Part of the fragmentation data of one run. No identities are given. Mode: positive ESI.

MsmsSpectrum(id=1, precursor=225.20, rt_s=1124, masses=np.array([100.111, 182.979, 143.128, 183.931]), heights=np.array([999, 199, 117, 78]))

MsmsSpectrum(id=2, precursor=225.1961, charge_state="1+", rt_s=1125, masses=np.array([182.953, 143.092, 83.106, 183.798, 179.204, 151.166, 109.116, 150.166, 149.183, 137.046, 189.136, 180.045, 181.998, 167.157, 177.029]), heights=np.array([999, 802, 324, 321, 98, 95, 95, 72, 72, 61, 55, 53, 47, 43, 41]))

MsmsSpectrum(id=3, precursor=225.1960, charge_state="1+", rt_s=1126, masses=np.array([100.098, 182.944, 143.098, 184.009]), heights=np.array([999, 144, 116, 44]))

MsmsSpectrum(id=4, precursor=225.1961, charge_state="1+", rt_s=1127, masses=np.array([100.107, 182.959, 143.166]), heights=np.array([999, 188, 151]))

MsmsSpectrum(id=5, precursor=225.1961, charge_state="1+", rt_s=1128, masses=np.array([100.134, 182.981, 143.100, 183.943, 83.108]), heights=np.array([999, 195, 108, 53, 47]))

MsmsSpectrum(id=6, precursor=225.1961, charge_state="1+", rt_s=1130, masses=np.array([100.132, 182.931, 143.113, 183.940, 83.107]), heights=np.array([999, 240, 146, 88, 61]))

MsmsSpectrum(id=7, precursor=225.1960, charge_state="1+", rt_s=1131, masses=np.array([182.925, 143.103, 183.862, 83.113, 179.057, 181.878, 150.141, 189.148]), heights=np.array([999, 446, 339, 145, 85, 47, 45, 43]))

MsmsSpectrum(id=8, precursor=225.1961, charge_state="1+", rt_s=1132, masses=np.array([100.097, 182.944, 183.847, 143.125, 101.070]), heights=np.array([999, 571, 189, 146, 46]))

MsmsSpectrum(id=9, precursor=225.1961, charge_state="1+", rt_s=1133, masses=np.array([100.092, 182.971, 183.929, 143.190, 153.001, 182.089]), heights=np.array([999, 683, 203, 143, 43, 42]))

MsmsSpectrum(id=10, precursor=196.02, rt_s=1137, masses=np.array([154.923, 153.970, 152.987, 139.052]), heights=np.array([999, 737, 57, 45]))

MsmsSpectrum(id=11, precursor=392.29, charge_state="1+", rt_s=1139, masses=np.array([149.070, 167.007, 278.952, 163.092, 257.178, 363.186, 231.157, 149.992, 297.150, 321.203, 346.151]), heights=np.array([999, 225, 185, 106, 90, 81, 69, 66, 52, 46, 46]))

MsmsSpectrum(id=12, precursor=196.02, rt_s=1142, masses=np.array([154.949, 153.985, 139.149, 167.152, 165.847, 153.154]), heights=np.array([999, 659, 80, 48, 45, 41]))

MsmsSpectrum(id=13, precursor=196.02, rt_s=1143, masses=np.array([154.936, 153.904, 167.098, 139.160]), heights=np.array([999, 579, 83, 42]))

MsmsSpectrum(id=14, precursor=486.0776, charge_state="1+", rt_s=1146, masses=np.array([444.782, 439.161, 399.057, 364.836, 418.822, 441.087, 340.730, 450.102, 444.177, 439.973, 443.540, 457.290, 472.231, 427.150, 299.968, 374.345]), heights=np.array([999, 442, 216, 119, 101, 92, 85, 85, 83, 74, 65, 62, 52, 47, 42, 41]))

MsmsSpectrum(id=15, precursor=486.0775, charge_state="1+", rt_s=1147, masses=np.array([398.904, 365.016, 438.851, 457.319, 449.211, 418.897, 340.943, 403.811, 440.142, 431.064, 443.019, 406.729, 441.069, 319.129, 455.362, 403.233, 423.338, 451.193, 463.074, 234.997, 396.939, 322.191]), heights=np.array([999, 313, 275, 219, 218, 190, 181, 170, 165, 163, 153, 135, 121, 97, 94, 91, 88, 87, 81, 75, 72, 67]))

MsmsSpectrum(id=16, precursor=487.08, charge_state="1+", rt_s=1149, masses=np.array([444.719, 445.799, 398.868, 399.755, 364.800, 441.121]), heights=np.array([999, 342, 297, 110, 93, 63]))

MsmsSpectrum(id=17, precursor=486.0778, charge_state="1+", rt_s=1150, masses=np.array([444.752, 398.894, 364.860]), heights=np.array([999, 342, 161]))

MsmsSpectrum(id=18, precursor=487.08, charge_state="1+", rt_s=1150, masses=np.array([444.765, 445.673, 398.858, 364.895, 400.023, 440.964, 365.901, 428.048]), heights=np.array([999, 563, 313, 154, 105, 91, 46, 43]))

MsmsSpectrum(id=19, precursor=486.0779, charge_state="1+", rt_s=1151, masses=np.array([444.753, 398.911, 364.911, 444.178, 403.839]), heights=np.array([999, 388, 230, 226, 48]))

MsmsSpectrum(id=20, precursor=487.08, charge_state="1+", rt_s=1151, masses=np.array([444.717, 445.892, 398.769, 399.872, 364.863, 441.244, 365.941, 444.025]), heights=np.array([999, 461, 302, 122, 96, 71, 68, 66]))

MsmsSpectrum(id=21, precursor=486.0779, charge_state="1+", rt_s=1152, masses=np.array([398.915, 364.912, 439.126, 413.006, 398.385, 374.427, 425.952, 439.766, 449.188, 348.292, 423.223, 381.323, 403.919, 440.293, 424.694, 462.717]), heights=np.array([999, 427, 119, 101, 87, 85, 78, 76, 76, 60, 58, 55, 47, 46, 45, 44]))

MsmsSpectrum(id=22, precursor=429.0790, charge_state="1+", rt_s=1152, masses=np.array([387.862, 383.213, 339.087, 387.005, 393.184, 183.105, 384.234, 283.224, 270.042, 265.265, 336.285, 371.229, 347.025, 382.148, 399.142, 356.180, 392.146, 339.951, 269.199, 357.035, 394.355, 200.227]), heights=np.array([999, 662, 624, 486, 449, 330, 239, 203, 198, 188, 163, 158, 149, 141, 137, 136, 136, 135, 122, 117, 114, 113]))

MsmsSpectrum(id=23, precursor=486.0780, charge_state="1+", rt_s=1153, masses=np.array([444.662, 398.819, 365.013, 440.120, 444.032]), heights=np.array([999, 381, 177, 63, 56]))

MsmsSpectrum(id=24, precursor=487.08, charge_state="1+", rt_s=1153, masses=np.array([444.712, 445.792, 398.854, 400.023, 364.860, 365.985]), heights=np.array([999, 648, 281, 160, 127, 72]))

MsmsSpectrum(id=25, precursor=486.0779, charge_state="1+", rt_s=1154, masses=np.array([444.702, 398.755, 364.869, 440.142]), heights=np.array([999, 304, 128, 77]))

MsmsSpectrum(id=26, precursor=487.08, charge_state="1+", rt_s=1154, masses=np.array([444.681, 445.681, 398.920, 399.944, 365.078, 366.030, 441.341, 440.461, 428.087]), heights=np.array([999, 736, 445, 206, 131, 80, 58, 55, 52]))

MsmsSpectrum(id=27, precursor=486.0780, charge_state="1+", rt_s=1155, masses=np.array([398.863, 365.030, 440.077, 439.106, 441.271, 403.683, 450.193, 341.038, 351.373, 397.986, 413.079, 427.168, 426.099, 429.108, 335.256, 300.082, 463.027, 313.091, 451.264, 312.191]), heights=np.array([999, 345, 200, 139, 136, 77, 72, 70, 67, 62, 61, 53, 52, 51, 46, 46, 45, 44, 44, 42]))

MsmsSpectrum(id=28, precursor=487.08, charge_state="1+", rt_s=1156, masses=np.array([444.738, 445.661, 398.782, 399.843, 365.007, 440.971, 331.074, 440.037]), heights=np.array([999, 513, 304, 195, 126, 86, 49, 48]))

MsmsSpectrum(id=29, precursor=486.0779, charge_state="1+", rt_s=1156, masses=np.array([444.732, 398.798, 364.987, 440.253, 438.882]), heights=np.array([999, 317, 124, 65, 57]))

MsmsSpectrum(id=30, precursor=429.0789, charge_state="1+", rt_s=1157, masses=np.array([387.267, 338.998, 393.182, 383.164, 388.034, 382.168, 183.095, 268.829, 386.214, 337.989, 269.976, 317.281, 334.208, 293.080, 340.025, 397.388, 384.990, 129.115, 367.045, 383.918, 392.257, 368.116]), heights=np.array([999, 757, 480, 409, 404, 288, 261, 225, 210, 174, 164, 161, 156, 155, 139, 134, 134, 132, 123, 117, 115, 109]))

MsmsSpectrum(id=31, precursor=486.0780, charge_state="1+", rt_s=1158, masses=np.array([444.757, 398.898, 364.918, 438.950, 440.249, 427.135, 350.186, 440.976, 425.708]), heights=np.array([999, 442, 122, 88, 83, 49, 46, 42, 40]))

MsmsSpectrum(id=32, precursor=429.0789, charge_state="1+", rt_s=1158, masses=np.array([387.171, 338.907, 383.012, 393.257, 269.112, 388.094, 183.071, 382.051, 311.186, 270.041, 199.884, 291.191, 280.163, 342.231, 354.871, 368.936, 384.143, 338.091, 373.202, 289.170, 391.316, 283.078]), heights=np.array([999, 898, 625, 319, 301, 294, 290, 287, 232, 201, 186, 179, 176, 162, 157, 144, 140, 134, 126, 123, 119, 106]))

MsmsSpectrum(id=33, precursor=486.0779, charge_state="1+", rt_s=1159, masses=np.array([444.752, 398.883, 438.933, 364.949, 440.286, 403.983, 444.003, 350.090, 426.017, 313.122, 340.973, 462.314, 374.048, 257.176]), heights=np.array([999, 420, 142, 129, 87, 82, 73, 68, 61, 55, 54, 41, 41, 40]))

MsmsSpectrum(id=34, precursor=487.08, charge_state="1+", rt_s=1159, masses=np.array([444.757, 445.746, 398.941, 440.968, 399.928, 365.014, 365.942, 440.178, 340.928, 441.835, 257.101, 428.037]), heights=np.array([999, 603, 226, 206, 120, 109, 79, 76, 76, 58, 53, 49]))

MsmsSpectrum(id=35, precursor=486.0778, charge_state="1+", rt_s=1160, masses=np.array([444.706, 398.902, 439.060, 364.927, 444.023, 440.214, 427.123, 257.095, 440.998, 424.996, 350.165, 351.328, 454.933, 428.062, 451.238, 365.791, 330.135, 333.205, 312.846, 409.183]), heights=np.array([999, 412, 225, 149, 141, 106, 98, 92, 88, 84, 83, 64, 51, 49, 48, 47, 46, 43, 41, 41]))

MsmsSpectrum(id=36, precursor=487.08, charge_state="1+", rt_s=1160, masses=np.array([444.722, 445.793, 441.139, 399.850, 365.180, 398.784, 365.957, 443.958, 450.255, 406.497, 451.262, 447.134, 412.251, 289.228, 352.008, 423.094, 425.172, 297.185, 456.245, 257.044, 401.002, 397.002]), heights=np.array([999, 545, 319, 229, 209, 194, 167, 132, 118, 100, 100, 98, 96, 74, 69, 59, 57, 52, 48, 47, 46, 45]))

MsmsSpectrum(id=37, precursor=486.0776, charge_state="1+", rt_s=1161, masses=np.array([444.807, 439.049, 398.961, 439.931, 256.983, 444.190, 441.400, 364.899, 328.186, 428.991, 442.281, 417.116, 351.203, 418.880, 212.255, 386.819, 339.155, 361.836, 426.107, 331.308, 340.934, 449.022]), heights=np.array([999, 527, 351, 273, 206, 123, 112, 95, 93, 84, 82, 81, 75, 73, 72, 67, 67, 65, 63, 60, 56, 55]))

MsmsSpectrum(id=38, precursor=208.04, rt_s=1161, masses=np.array([166.863, 127.085, 165.936, 161.046, 147.179, 151.079, 174.134, 163.064, 148.087, 133.110, 139.048, 179.229, 149.145, 156.980, 163.924, 180.188, 161.956, 121.046, 89.076, 181.015, 172.102, 123.162]), heights=np.array([999, 842, 722, 595, 397, 185, 138, 130, 113, 111, 110, 108, 83, 72, 66, 62, 60, 57, 53, 52, 51, 49]))

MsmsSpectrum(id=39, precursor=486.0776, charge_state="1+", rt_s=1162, masses=np.array([444.397, 438.998, 445.007, 399.040, 440.086, 364.998, 257.137, 339.220, 349.919, 413.194, 355.140, 448.900, 313.304, 258.073, 405.983, 425.005, 352.038, 335.101, 410.304, 412.317, 443.188, 391.066]), heights=np.array([999, 937, 585, 524, 390, 217, 152, 124, 117, 105, 105, 101, 95, 93, 91, 91, 90, 89, 83, 82, 79, 76]))

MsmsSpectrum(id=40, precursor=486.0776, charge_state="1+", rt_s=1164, masses=np.array([438.946, 444.729, 257.251, 440.199, 398.882, 339.109, 351.361, 441.199, 430.880, 387.170, 258.249, 429.247, 451.147, 287.154, 365.149, 374.397, 369.154, 411.225, 422.125, 421.342, 455.250, 450.290]), heights=np.array([999, 870, 481, 398, 276, 187, 161, 152, 151, 143, 139, 138, 123, 122, 113, 106, 103, 102, 101, 99, 96, 88]))

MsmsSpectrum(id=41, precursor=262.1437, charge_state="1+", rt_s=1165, masses=np.array([206.029, 202.139, 203.106, 146.017, 232.076, 207.071, 246.114, 219.026, 186.164, 220.058, 160.142]), heights=np.array([999, 298, 163, 149, 144, 117, 93, 62, 50, 42, 40]))

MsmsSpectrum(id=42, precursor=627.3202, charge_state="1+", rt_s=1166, masses=np.array([333.074, 565.096, 277.003, 350.868, 221.015, 271.180]), heights=np.array([999, 790, 110, 53, 49, 42]))

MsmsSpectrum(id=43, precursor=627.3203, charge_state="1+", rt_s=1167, masses=np.array([333.034, 565.060, 277.093, 271.092, 220.966, 202.954]), heights=np.array([999, 804, 108, 51, 51, 40]))

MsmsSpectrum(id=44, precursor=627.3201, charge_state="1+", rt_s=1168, masses=np.array([333.070, 565.052, 277.067, 350.747, 221.032]), heights=np.array([999, 833, 122, 50, 47]))

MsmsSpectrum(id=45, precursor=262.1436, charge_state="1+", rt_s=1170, masses=np.array([206.079, 202.098, 232.086, 203.121, 146.064, 207.046, 246.153, 219.126, 247.054, 186.120, 160.119]), heights=np.array([999, 289, 186, 170, 152, 127, 78, 65, 59, 47, 45]))

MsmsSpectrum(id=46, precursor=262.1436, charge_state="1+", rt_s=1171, masses=np.array([206.045, 202.124, 203.080, 207.170, 232.027, 146.032, 246.167, 219.229, 220.905, 220.040]), heights=np.array([999, 326, 162, 161, 145, 108, 80, 74, 61, 53]))

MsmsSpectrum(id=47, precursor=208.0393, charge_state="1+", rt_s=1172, masses=np.array([166.938, 165.990, 127.172, 160.980, 165.070, 147.103, 151.057, 164.010, 145.109, 163.098, 130.010, 171.108, 133.025, 175.186, 125.109, 135.059, 119.025, 174.222, 131.002, 178.060, 176.064, 139.087]), heights=np.array([999, 876, 680, 522, 422, 399, 294, 150, 119, 104, 102, 99, 77, 76, 69, 67, 56, 54, 51, 51, 49, 48]))

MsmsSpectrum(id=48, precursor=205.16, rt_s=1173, masses=np.array([163.087, 149.102, 107.064, 177.145, 164.055]), heights=np.array([999, 259, 149, 116, 105]))

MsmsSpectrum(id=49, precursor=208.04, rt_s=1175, masses=np.array([166.136, 166.904, 127.094, 161.013, 147.143, 151.101, 148.099, 131.145, 149.056, 171.052, 162.028, 145.191, 156.048, 186.001, 164.179, 164.836, 181.192, 89.041, 150.094, 135.170]), heights=np.array([999, 861, 813, 366, 298, 194, 143, 118, 113, 106, 91, 80, 79, 75, 73, 72, 60, 52, 50, 41]))

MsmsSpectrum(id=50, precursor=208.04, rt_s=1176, masses=np.array([166.969, 166.015, 127.070, 160.969, 147.070, 133.131, 165.169, 171.086, 162.017, 130.951, 148.978, 179.224, 144.971, 148.107, 184.861, 174.073, 181.040]), heights=np.array([999, 949, 597, 287, 192, 184, 172, 133, 87, 82, 78, 70, 69, 68, 60, 49, 47]))

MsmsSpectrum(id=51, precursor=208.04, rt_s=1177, masses=np.array([166.893, 127.099, 166.069, 161.023, 147.136, 151.004, 167.869, 131.130, 149.184, 178.976, 181.081, 163.144, 145.172, 162.086, 133.094, 135.109, 175.966, 153.117, 88.997, 174.164, 136.075, 178.113]), heights=np.array([999, 680, 617, 405, 288, 269, 120, 103, 92, 82, 77, 74, 70, 63, 63, 62, 61, 59, 57, 54, 49, 47]))

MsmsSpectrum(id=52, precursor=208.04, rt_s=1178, masses=np.array([166.946, 166.016, 127.124, 151.093, 161.076, 147.148, 165.151, 149.114, 181.079, 153.171, 171.218, 133.138, 145.152, 135.142, 163.058, 148.023, 179.151]), heights=np.array([999, 623, 556, 306, 299, 260, 217, 159, 151, 124, 109, 107, 102, 92, 84, 61, 53]))

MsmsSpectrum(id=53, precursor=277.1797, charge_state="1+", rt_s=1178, masses=np.array([235.206, 221.039, 236.114]), heights=np.array([999, 157, 108]))

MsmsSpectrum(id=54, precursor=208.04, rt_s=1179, masses=np.array([166.959, 166.004, 160.983, 181.177, 151.057, 153.004, 149.125, 147.093, 125.136, 177.960, 137.139, 163.027, 175.935, 165.108, 133.051, 179.121, 162.081, 171.166, 109.071, 164.176, 107.127, 175.117]), heights=np.array([999, 574, 443, 429, 273, 266, 202, 153, 145, 143, 122, 122, 121, 117, 116, 101, 88, 84, 81, 66, 62, 56]))

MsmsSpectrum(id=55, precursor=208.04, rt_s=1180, masses=np.array([166.909, 181.122, 166.101, 151.014, 153.159, 127.129, 147.126, 149.160, 161.028, 165.158, 135.172, 125.102, 137.142, 133.148, 145.111, 163.205, 179.189, 123.111, 111.152, 176.060, 139.185, 131.110]), heights=np.array([999, 688, 661, 565, 540, 534, 346, 311, 302, 270, 244, 212, 200, 181, 169, 118, 110, 94, 87, 84, 68, 56]))

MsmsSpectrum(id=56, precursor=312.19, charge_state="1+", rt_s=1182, masses=np.array([237.073, 255.039, 238.051, 209.104]), heights=np.array([999, 233, 133, 40]))

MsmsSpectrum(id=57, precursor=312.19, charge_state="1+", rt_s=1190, masses=np.array([237.095, 255.037, 238.063]), heights=np.array([999, 233, 133]))

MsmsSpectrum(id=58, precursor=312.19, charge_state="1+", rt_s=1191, masses=np.array([237.037, 255.034, 238.073]), heights=np.array([999, 225, 140]))

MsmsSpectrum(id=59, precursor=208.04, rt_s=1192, masses=np.array([166.946, 127.130, 165.960, 153.075, 151.123, 147.075, 161.011, 135.099, 125.065, 165.036, 181.186, 149.096, 179.028, 133.086, 163.149, 178.086, 193.111, 137.129, 175.121, 171.184, 148.180, 109.145]), heights=np.array([999, 740, 639, 561, 533, 434, 378, 349, 267, 235, 195, 182, 157, 152, 150, 144, 139, 129, 105, 96, 84, 83]))

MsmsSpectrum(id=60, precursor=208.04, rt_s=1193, masses=np.array([166.927, 166.066, 151.085, 127.105, 160.991, 165.092, 153.054, 147.111, 149.174, 133.158, 181.195, 175.131, 125.096, 171.108, 145.112, 119.146, 163.030, 152.165, 143.160, 81.110, 139.176, 174.191]), heights=np.array([999, 858, 498, 461, 337, 271, 247, 240, 240, 129, 114, 92, 84, 78, 70, 60, 59, 55, 50, 43, 42, 42]))

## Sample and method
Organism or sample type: Thalassiosira pseudonana
Acquired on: Thermo Scientific LTQ FT Ultra
Run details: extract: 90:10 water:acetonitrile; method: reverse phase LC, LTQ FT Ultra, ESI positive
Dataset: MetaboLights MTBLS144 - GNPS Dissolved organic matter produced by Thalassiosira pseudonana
